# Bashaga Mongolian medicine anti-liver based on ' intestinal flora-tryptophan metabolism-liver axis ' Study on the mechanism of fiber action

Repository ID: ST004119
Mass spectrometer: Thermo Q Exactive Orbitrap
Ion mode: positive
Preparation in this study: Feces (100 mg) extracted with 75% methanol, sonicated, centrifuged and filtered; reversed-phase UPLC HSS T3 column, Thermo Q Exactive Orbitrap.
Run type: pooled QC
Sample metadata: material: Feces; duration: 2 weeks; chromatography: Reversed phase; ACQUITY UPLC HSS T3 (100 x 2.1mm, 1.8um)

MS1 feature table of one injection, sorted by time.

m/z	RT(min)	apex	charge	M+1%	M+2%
381.2616	4.80	2.8e5	-	-	-
291.2681	4.80	2.4e5	-	-	-
108.0233	4.80	2.1e5	-	-	-
410.3264	4.80	2.1e5	-	-	-
121.0287	4.80	2.0e5	-	-	-
393.3145	4.80	1.7e5	-	-	-
515.3347	4.80	1.5e5	-	-	-
295.2268	4.84	1.7e6	1	20	-
413.3737	4.84	1.2e6	-	-	-
425.3414	4.84	1.2e6	1	34	-
593.3327	4.84	4.4e5	-	-	-
232.1332	4.84	2.6e5	-	-	-
250.1777	4.84	2.2e5	-	-	-
193.1589	4.84	2.1e5	-	-	-
112.5201	4.84	2.1e5	-	-	-
477.3214	4.84	1.8e5	-	-	-
211.1694	4.84	1.8e5	-	-	-
256.2999	4.87	2.3e6	1	15	-
617.3308	4.87	9.1e5	-	-	-
505.2983	4.87	6.7e5	-	-	-
385.2374	4.87	3.8e5	-	-	-
407.3308	4.87	3.7e5	1	35	-
483.3160	4.87	3.5e5	-	-	-
489.3576	4.87	3.1e5	-	-	-
444.3557	4.87	2.9e5	-	-	-
513.3556	4.87	2.4e5	-	-	-
491.3732	4.87	2.3e5	-	-	-
237.1850	4.87	1.7e5	-	-	-
433.3314	4.91	6.3e5	-	-	-
363.3006	4.95	1.9e6	1	21	-
277.2163	4.95	1.3e6	1	22	-
381.3112	4.95	8.6e5	-	-	-
286.2740	4.95	2.5e5	-	-	-
403.2839	4.95	2.2e5	-	-	-
409.3458	4.95	2.1e5	-	-	-
167.9821	4.95	2.0e5	-	-	-
776.4616	4.95	2.0e5	-	-	-
336.2382	4.95	1.7e5	-	-	-
130.1642	4.95	1.5e5	-	-	-
412.2331	4.98	9.7e5	1	22	-
272.2585	4.98	7.0e5	-	-	-
329.1572	4.98	5.8e5	-	-	-
688.3743	4.98	5.2e5	-	-	-
412.2908	4.98	4.8e5	-	-	-
485.3260	4.98	4.1e5	-	-	-
693.3302	4.98	3.9e5	-	-	-
200.2472	4.98	3.7e5	-	-	-
195.1019	4.98	2.7e5	-	-	-
112.5197	4.98	2.3e5	-	-	-
417.2462	4.98	2.2e5	-	-	-
213.9830	4.98	1.9e5	-	-	-
461.3626	4.98	1.5e5	-	-	-
310.2741	5.02	2.0e6	-	-	-
324.2017	5.02	1.8e6	-	-	-
473.3631	5.02	1.6e6	1	40	-
223.1330	5.02	1.3e6	-	-	-
407.2793	5.02	1.3e6	1	27	-
437.3412	5.02	1.1e6	1	30	-
404.3272	5.02	1.1e6	-	-	-
277.1800	5.02	8.4e5	1	17	-
443.3521	5.02	8.4e5	-	-	-
653.2566	5.02	6.9e5	-	-	-
499.3031	5.02	5.7e5	1	33	-
292.2636	5.02	5.7e5	-	-	-
184.0031	5.02	5.3e5	-	-	-
172.9565	5.02	4.2e5	-	-	-
447.3104	5.02	4.2e5	1	36	-
459.3105	5.02	4.1e5	-	-	-
531.3661	5.02	4.0e5	-	-	-
312.2899	5.02	3.9e5	-	-	-
409.2564	5.02	3.4e5	-	-	-
225.0295	5.02	2.9e5	-	-	-
367.2464	5.02	2.7e5	-	-	-
401.2688	5.02	2.6e5	-	-	-
351.2530	5.02	2.5e5	-	-	-
172.2060	5.02	2.4e5	-	-	-
602.4111	5.02	2.4e5	-	-	-
429.2611	5.02	2.3e5	-	-	-
401.2306	5.02	1.8e5	-	-	-
239.1643	5.02	1.7e5	-	-	-
419.3301	5.02	1.7e5	-	-	-
467.3153	5.02	1.5e5	-	-	-
111.0395	5.06	2.2e6	-	-	-
514.3224	5.06	1.3e6	-	-	-
122.5474	5.06	1.0e6	-	-	-
423.3625	5.06	9.2e5	1	32	-
459.2838	5.06	8.2e5	-	-	-
437.3018	5.06	6.6e5	-	-	-
519.2776	5.06	4.4e5	-	-	-
102.5360	5.06	4.2e5	-	-	-
199.9755	5.06	3.6e5	-	-	-
451.3183	5.06	3.2e5	-	-	-
111.5412	5.06	2.2e5	-	-	-
132.1021	5.06	1.6e5	-	-	-
224.0118	5.06	1.5e5	-	-	-
110.5222	5.09	1.3e6	-	-	-
199.9881	5.09	7.1e5	-	-	-
175.1483	5.17	1.7e6	1	13	-
243.2108	5.17	1.3e6	-	-	-
247.1694	5.17	1.3e6	-	-	-
135.1170	5.17	1.2e6	-	-	-
321.2577	5.17	1.2e6	1	29	-
189.1639	5.17	1.2e6	-	-	-
118.0655	5.17	1.1e6	-	-	-
207.1381	5.17	9.1e5	-	-	-
289.2164	5.17	7.7e5	-	-	-
147.1170	5.17	7.3e5	-	-	-
149.1326	5.17	7.2e5	-	-	-
229.1952	5.17	7.0e5	-	-	-
215.1795	5.17	6.9e5	-	-	-
203.1795	5.17	6.6e5	-	-	-
181.1224	5.17	6.4e5	-	-	-
195.1382	5.17	6.1e5	-	-	-
233.1537	5.17	5.6e5	-	-	-
201.1638	5.17	5.4e5	-	-	-
490.2465	5.17	5.3e5	-	-	-
121.1015	5.17	4.9e5	-	-	-
203.1432	5.17	4.8e5	-	-	-
119.0859	5.17	4.4e5	-	-	-
163.1483	5.17	4.4e5	-	-	-
257.2263	5.17	4.2e5	-	-	-
105.0704	5.17	3.3e5	-	-	-
217.1952	5.17	2.5e5	-	-	-
169.1224	5.17	2.5e5	-	-	-
229.1589	5.17	1.9e5	-	-	-
315.2321	5.17	1.7e5	-	-	-
167.0130	5.20	2.3e6	-	-	-
281.2476	5.20	1.9e6	-	-	-
346.3319	5.20	1.7e6	1	19	-
412.2461	5.20	1.6e6	1	17	-
158.1541	5.20	1.4e6	-	-	-
875.4757	5.20	1.4e6	-	-	-
467.2770	5.20	1.0e6	1	33	-
488.2456	5.20	1.0e6	-	-	-
487.2378	5.20	8.7e5	-	-	-
263.2370	5.20	7.5e5	-	-	-
299.2582	5.20	7.5e5	-	-	-
133.1014	5.20	7.4e5	-	-	-
357.3087	5.20	7.2e5	-	-	-
485.2879	5.20	7.0e5	-	-	-
475.3404	5.20	6.5e5	-	-	-
125.9865	5.20	6.4e5	-	-	-
426.2331	5.20	5.9e5	-	-	-
261.1849	5.20	5.8e5	-	-	-
464.3583	5.20	5.7e5	-	-	-
529.3505	5.20	5.2e5	-	-	-
313.2736	5.20	5.1e5	-	-	-
501.3199	5.20	5.0e5	-	-	-
449.2663	5.20	5.0e5	-	-	-
584.3272	5.20	4.8e5	-	-	-
269.1748	5.20	4.8e5	-	-	-
409.2566	5.20	4.7e5	-	-	-
531.3661	5.20	4.6e5	-	-	-
533.3450	5.20	4.6e5	-	-	-
151.0354	5.20	4.5e5	-	-	-
448.3901	5.20	4.4e5	-	-	-
193.1225	5.20	4.3e5	-	-	-
399.3260	5.20	4.2e5	-	-	-
223.1693	5.20	4.2e5	-	-	-
487.3417	5.20	4.1e5	-	-	-
357.2427	5.20	4.1e5	-	-	-
185.1326	5.20	4.0e5	-	-	-
249.1850	5.20	4.0e5	-	-	-
258.2792	5.20	3.8e5	-	-	-
427.2838	5.20	3.7e5	-	-	-
517.3508	5.20	3.7e5	-	-	-
507.2699	5.20	3.7e5	-	-	-
430.2630	5.20	3.6e5	-	-	-
270.2793	5.20	3.5e5	-	-	-
457.2954	5.20	3.5e5	-	-	-
206.1905	5.20	3.4e5	-	-	-
445.2945	5.20	3.4e5	-	-	-
589.2825	5.20	3.3e5	-	-	-
301.2160	5.20	3.3e5	-	-	-
319.1898	5.20	3.0e5	-	-	-
417.3364	5.20	3.0e5	-	-	-
187.1483	5.20	2.9e5	-	-	-
109.1017	5.20	2.8e5	-	-	-
177.1275	5.20	2.6e5	-	-	-
205.1588	5.20	2.3e5	-	-	-
208.0396	5.20	2.3e5	-	-	-
519.3317	5.20	2.3e5	-	-	-
387.2894	5.20	2.2e5	-	-	-
291.2320	5.20	2.2e5	-	-	-
469.2945	5.20	2.0e5	-	-	-
236.1726	5.20	2.0e5	-	-	-
255.2108	5.20	2.0e5	-	-	-
273.1849	5.20	1.9e5	-	-	-
189.1275	5.20	1.8e5	-	-	-
374.1781	5.20	1.8e5	-	-	-
144.1384	5.20	1.7e5	-	-	-
263.2006	5.20	1.5e5	-	-	-
335.2581	5.24	1.8e6	1	22	-
317.2478	5.24	7.4e5	-	-	-
439.3570	5.27	2.4e6	1	29	-
225.1486	5.27	1.5e6	-	-	-
447.3201	5.27	1.3e6	-	-	-
455.3156	5.27	1.1e6	1	35	-
425.3400	5.27	9.9e5	-	-	-
658.3277	5.27	7.8e5	-	-	-
482.3303	5.27	6.0e5	-	-	-
177.1639	5.27	5.0e5	-	-	-
343.3319	5.27	4.9e5	-	-	-
311.2216	5.27	4.2e5	-	-	-
421.3461	5.27	4.0e5	-	-	-
445.3314	5.27	4.0e5	-	-	-
200.2268	5.27	3.4e5	-	-	-
309.2422	5.27	3.2e5	-	-	-
208.0605	5.27	1.8e5	-	-	-
444.3553	5.27	1.8e5	-	-	-
201.2354	5.27	1.6e5	-	-	-
316.2848	5.27	1.5e5	-	-	-
651.2836	5.31	1.2e6	-	-	-
305.1856	5.31	6.4e5	-	-	-
200.2279	5.31	3.5e5	-	-	-
923.4990	5.31	3.3e5	-	-	-
435.3251	5.31	3.1e5	1	33	-
471.3471	5.35	1.9e6	1	35	-
453.3362	5.35	1.2e6	1	44	-
328.2845	5.35	5.2e5	-	-	-
473.3263	5.38	1.8e6	1	27	-
457.3677	5.38	1.4e6	1	31	-
602.6195	5.38	9.6e5	-	-	-
575.6002	5.38	8.5e5	-	-	-
123.0406	5.38	8.1e5	-	-	-
167.0705	5.38	6.9e5	-	-	-
148.1333	5.38	6.5e5	-	-	-
746.4161	5.38	6.3e5	1	47	-
427.1727	5.38	5.8e5	-	-	-
751.3717	5.38	5.5e5	1	20	-
184.0031	5.38	4.7e5	-	-	-
563.3397	5.38	3.9e5	-	-	-
193.0861	5.38	3.5e5	-	-	-
541.3577	5.38	3.0e5	-	-	-
186.2219	5.38	2.9e5	-	-	-
154.0051	5.38	2.9e5	-	-	-
164.0670	5.38	2.8e5	-	-	-
603.3645	5.38	2.6e5	-	-	-
114.1275	5.38	2.3e5	-	-	-
281.2114	5.38	2.0e5	-	-	-
118.0866	5.38	1.9e5	-	-	-
401.3383	5.38	1.9e5	-	-	-
336.2381	5.38	1.8e5	-	-	-
174.9536	5.38	1.7e5	-	-	-
401.2688	5.38	1.7e5	-	-	-
422.2751	5.38	1.7e5	-	-	-
470.2758	5.42	9.1e5	-	-	-
112.5201	5.42	3.6e5	-	-	-
200.2298	5.42	3.4e5	-	-	-
573.3173	5.42	1.7e5	-	-	-
104.0308	5.42	1.7e5	-	-	-
421.3062	5.45	1.9e6	1	26	-
256.1459	5.45	1.5e6	2	32	-
139.0180	5.45	1.3e6	-	-	-
475.2519	5.45	1.2e6	-	-	-
448.3248	5.45	1.0e6	1	42	-
466.3356	5.45	8.8e5	1	43	-
107.0860	5.45	7.8e5	-	-	-
156.1205	5.45	7.6e5	-	-	-
501.3211	5.45	7.4e5	-	-	-
277.1801	5.45	7.1e5	-	-	-
264.1322	5.45	6.6e5	-	-	-
309.2061	5.45	5.2e5	-	-	-
388.3058	5.45	4.5e5	-	-	-
258.2795	5.45	4.3e5	-	-	-
132.0810	5.45	4.3e5	-	-	-
491.2255	5.45	3.6e5	-	-	-
464.3197	5.45	3.4e5	1	33	-
262.1441	5.45	2.7e5	-	-	-
291.1956	5.45	2.6e5	-	-	-
483.3100	5.45	2.5e5	-	-	-
437.3051	5.45	2.4e5	-	-	-
317.2105	5.45	2.0e5	-	-	-
276.6594	5.45	2.0e5	-	-	-
487.3048	5.45	1.9e5	-	-	-
180.0446	5.45	1.8e5	-	-	-
284.6455	5.45	1.7e5	-	-	-
360.3106	5.45	1.7e5	-	-	-
353.2474	5.45	1.6e5	-	-	-
263.1642	5.45	1.4e5	-	-	-
450.4056	5.49	2.2e6	1	23	-
123.0797	5.49	5.6e5	-	-	-
470.3319	5.49	3.6e5	-	-	-
399.2129	5.49	3.4e5	-	-	-
159.1170	5.49	3.3e5	-	-	-
487.3419	5.49	2.9e5	-	-	-
333.2055	5.49	2.5e5	-	-	-
407.2795	5.49	1.8e5	-	-	-
447.3102	5.49	1.7e5	-	-	-
660.4522	5.49	1.6e5	-	-	-
302.1854	5.49	1.6e5	-	-	-
351.3372	5.53	1.2e6	-	-	-
337.2523	5.53	7.5e5	1	25	-
172.1697	5.53	2.3e5	-	-	-
486.2303	5.53	1.9e5	-	-	-
315.2531	5.56	1.8e6	-	-	-
284.3313	5.56	1.4e6	1	22	-
337.2351	5.56	1.4e6	-	-	-
110.5222	5.56	1.2e6	-	-	-
396.3109	5.56	6.6e5	-	-	-
415.2116	5.56	3.6e5	-	-	-
261.2216	5.56	3.0e5	-	-	-
383.3289	5.56	1.7e5	-	-	-
572.3641	5.60	1.2e6	1	28	-
356.2795	5.60	1.2e6	-	-	-
382.2437	5.60	9.9e5	1	18	-
582.3427	5.60	6.9e5	1	41	-
369.3476	5.60	5.1e5	-	-	-
307.2633	5.60	3.5e5	-	-	-
577.3192	5.60	3.2e5	-	-	-
316.3211	5.60	2.9e5	-	-	-
642.3695	5.60	2.8e5	1	40	-
240.2687	5.60	2.7e5	-	-	-
387.1992	5.60	2.6e5	-	-	-
263.2371	5.63	2.2e6	1	24	-
281.2477	5.63	1.4e6	1	19	-
339.2510	5.63	1.1e6	1	21	-
245.2265	5.63	6.6e5	1	20	-
335.2195	5.63	4.9e5	1	22	-
385.2376	5.63	3.3e5	-	-	-
332.3160	5.63	3.2e5	-	-	-
179.1432	5.63	2.1e5	-	-	-
243.2109	5.63	1.8e5	-	-	-
484.2756	5.67	1.3e6	-	-	-
441.3728	5.67	1.2e6	-	-	-
423.3621	5.67	6.1e5	-	-	-
330.2640	5.67	5.6e5	-	-	-
284.2948	5.67	5.4e5	-	-	-
406.3430	5.67	5.4e5	-	-	-
489.2310	5.67	4.3e5	-	-	-
272.2948	5.67	3.7e5	-	-	-
265.1800	5.67	1.7e5	-	-	-
443.3522	5.71	1.3e6	1	32	-
441.3367	5.71	7.6e5	-	-	-
407.3310	5.71	4.8e5	1	33	-
237.1122	5.71	4.5e5	-	-	-
333.1672	5.71	4.0e5	-	-	-
209.1174	5.71	3.8e5	-	-	-
554.2806	5.71	2.5e5	-	-	-
293.1748	5.71	2.4e5	-	-	-
492.3535	5.71	2.3e5	-	-	-
369.2618	5.71	1.9e5	-	-	-
647.3247	5.71	1.8e5	-	-	-
311.6983	5.71	1.8e5	-	-	-
330.3003	5.74	1.8e6	1	18	-
375.2896	5.74	1.6e6	1	27	-
439.3208	5.74	1.4e6	1	29	-
317.2686	5.74	7.0e5	-	-	-
339.2680	5.74	6.6e5	1	20	-
466.3356	5.74	4.1e5	1	48	-
177.1640	5.74	3.7e5	-	-	-
245.1536	5.74	2.3e5	-	-	-
395.3305	5.74	1.9e5	-	-	-
110.5221	5.78	5.4e5	-	-	-
453.3364	5.78	4.6e5	1	36	-
335.2582	5.78	4.3e5	-	-	-
304.3000	5.78	3.2e5	-	-	-
112.5201	5.78	2.5e5	-	-	-
669.4909	5.82	1.7e6	1	42	-
647.5089	5.82	1.5e6	1	40	11
448.2436	5.82	1.3e6	-	-	-
408.2512	5.82	1.1e6	-	-	-
285.2424	5.82	6.5e5	-	-	-
415.3210	5.82	5.1e5	1	36	-
716.3694	5.82	4.7e5	-	-	-
401.2323	5.82	4.5e5	-	-	-
721.3248	5.82	3.0e5	-	-	-
804.4581	5.82	2.7e5	1	36	-
261.1486	5.82	2.3e5	-	-	-
809.4132	5.82	1.9e5	-	-	-
307.2270	5.82	1.6e5	-	-	-
343.2633	5.85	5.7e5	-	-	-
289.1798	5.85	2.1e5	-	-	-
418.3315	5.89	1.7e6	-	-	-
309.2577	5.89	1.6e6	-	-	-
575.4896	5.89	1.1e6	1	40	-
266.2843	5.89	9.5e5	-	-	-
468.3087	5.89	9.4e5	-	-	-
337.2524	5.89	8.4e5	-	-	-
505.4114	5.89	7.0e5	1	33	-
407.3022	5.89	6.7e5	-	-	-
459.3475	5.89	5.4e5	1	25	-
270.2793	5.89	4.1e5	-	-	-
487.3421	5.89	3.9e5	-	-	-
112.5200	5.89	3.1e5	-	-	-
351.2529	5.89	2.7e5	-	-	-
327.2683	5.89	2.5e5	-	-	-
598.3370	5.89	2.3e5	-	-	-
517.3506	5.89	1.7e5	-	-	-
393.3142	5.89	1.5e5	-	-	-
457.3678	5.92	2.2e6	1	25	-
421.3465	5.92	1.6e6	1	30	-
582.3429	5.92	1.0e6	1	35	-
438.2617	5.92	7.9e5	-	-	-
414.2156	5.92	7.2e5	-	-	-
616.4268	5.92	6.1e5	1	47	-
146.0602	5.92	5.6e5	-	-	-
344.3162	5.92	5.0e5	-	-	-
528.3172	5.92	4.6e5	1	33	-
153.0111	5.92	4.5e5	-	-	-
